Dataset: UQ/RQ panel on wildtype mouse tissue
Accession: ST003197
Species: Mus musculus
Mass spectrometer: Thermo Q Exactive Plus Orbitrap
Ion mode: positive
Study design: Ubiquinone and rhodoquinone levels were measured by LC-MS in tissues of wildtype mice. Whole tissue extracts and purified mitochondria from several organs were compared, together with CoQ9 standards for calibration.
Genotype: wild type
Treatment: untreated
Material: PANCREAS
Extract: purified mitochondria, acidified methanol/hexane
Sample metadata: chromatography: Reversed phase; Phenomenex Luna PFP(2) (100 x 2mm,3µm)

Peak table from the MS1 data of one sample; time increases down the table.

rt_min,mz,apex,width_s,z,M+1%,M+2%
2.82,836.221,3.9e4,1,-,-,-
2.82,687.204,3.3e4,2,-,-,-
2.83,924.741,3.4e4,1,-,-,-
2.83,884.747,3.7e4,2,-,-,-
2.83,820.602,5.6e4,2,-,-,-
2.84,903.567,5.9e4,3,-,-,-
2.84,819.524,4.9e4,1,-,-,-
2.84,735.787,5.5e4,2,-,-,-
2.84,893.470,5.3e4,1,-,-,-
2.84,776.596,9.5e4,0,-,-,-
2.84,907.592,3.5e4,1,-,-,-
2.84,912.542,5.0e4,2,-,-,-
2.84,750.601,3.1e4,2,-,-,-
2.85,761.958,4.0e4,1,-,-,-
2.85,738.584,9.3e4,11,-,-,-
2.85,802.556,6.5e4,2,-,-,-
2.85,852.553,4.6e4,2,-,-,-
2.85,878.576,7.0e4,1,-,-,-
2.85,788.919,8.3e4,5,-,-,-
2.85,754.558,7.3e4,5,-,-,-
2.85,697.482,6.8e4,1,-,-,-
2.86,810.355,6.0e4,1,-,-,-
2.86,753.559,8.1e4,7,-,-,-
2.86,819.600,3.0e4,1,-,-,-
2.86,794.584,8.6e4,4,1,66,-
2.86,878.570,8.0e4,4,-,-,-
2.86,822.548,4.8e4,3,-,-,-
2.86,705.558,3.7e4,11,-,-,-
2.86,903.581,3.7e4,1,-,-,-
2.87,829.561,7.8e4,6,-,-,-
2.87,868.543,3.5e4,2,-,-,-
2.87,650.514,5.7e4,5,-,-,-
2.87,755.556,4.5e4,1,-,-,-
2.87,776.589,9.4e4,1,-,-,-
2.87,830.567,8.5e4,7,-,-,-
2.87,948.736,6.3e4,5,-,-,-
2.87,928.764,4.3e4,5,-,-,-
2.87,794.595,9.9e4,2,-,-,-
2.87,745.581,6.1e4,2,-,-,-
2.87,896.707,5.0e4,3,-,-,-
2.87,852.553,5.1e4,1,-,-,-
2.87,925.512,4.0e4,1,-,-,-
2.88,810.914,8.2e4,6,-,-,-
2.88,873.563,6.7e4,5,-,-,-
2.88,756.835,6.7e4,3,-,-,-
2.88,816.676,9.5e4,4,-,-,-
2.88,673.536,8.2e4,5,-,-,-
2.88,820.601,6.2e4,2,-,-,-
2.88,607.487,5.9e4,5,-,-,-
2.88,831.568,5.6e4,6,-,-,-
2.88,782.271,1.0e5,5,-,-,-
2.88,842.579,9.2e4,1,-,-,-
2.88,810.282,9.1e4,4,-,-,-
2.88,649.518,6.0e4,5,-,-,-
2.88,753.562,9.3e4,6,-,-,-
2.88,880.511,7.6e4,2,-,-,-
2.88,740.554,6.7e4,4,-,-,-
2.88,754.554,9.9e4,3,-,-,-
2.88,631.503,9.5e4,2,-,-,-
2.88,802.541,7.4e4,1,-,-,-
2.89,801.554,8.3e4,5,-,-,-
2.89,862.641,4.7e4,1,-,-,-
2.89,834.256,3.5e4,1,-,-,-
2.89,824.530,1.1e5,2,-,-,-
2.89,756.268,7.2e4,2,-,-,-
2.89,924.735,4.8e4,4,-,-,-
2.89,697.480,4.6e4,1,-,-,-
2.89,824.550,1.1e5,1,1,51,-
2.89,767.564,4.9e4,1,-,-,-
2.89,795.596,4.3e4,1,-,-,-
2.89,839.644,9.6e4,2,-,-,-
2.89,849.547,9.1e4,1,-,-,-
2.89,788.920,8.2e4,1,-,-,-
2.89,777.569,6.0e4,1,-,-,-
2.89,907.598,3.6e4,1,-,-,-
2.90,648.513,7.8e4,6,-,-,-
2.90,864.657,4.9e4,9,-,-,-
2.90,762.222,3.3e4,1,-,-,-
2.90,890.455,5.8e4,2,-,-,-
2.90,816.681,1.1e5,1,-,-,-
2.90,845.539,7.4e4,12,-,-,-
2.90,802.546,4.9e4,1,-,-,-
2.90,896.707,4.3e4,1,-,-,-
2.90,884.746,3.5e4,1,-,-,-
2.90,861.640,6.8e4,1,-,-,-
2.90,743.576,4.2e4,2,-,-,-
2.91,872.561,1.0e5,12,-,-,-
2.91,912.540,6.0e4,3,-,-,-
2.91,600.508,5.9e4,4,1,54,-
2.91,852.553,4.6e4,4,-,-,-
2.91,881.513,6.9e4,7,-,-,-
2.91,771.582,7.1e4,3,-,-,-
2.91,750.588,6.0e4,3,-,-,-
2.91,919.540,4.2e4,3,-,-,-
2.92,918.548,6.9e4,2,-,-,-
2.92,832.239,4.8e4,60,-,-,-
2.92,952.775,4.4e4,5,-,-,-
2.92,907.600,4.4e4,2,-,-,-
2.92,776.588,9.3e4,2,-,-,-
2.92,892.514,6.2e4,3,-,-,-
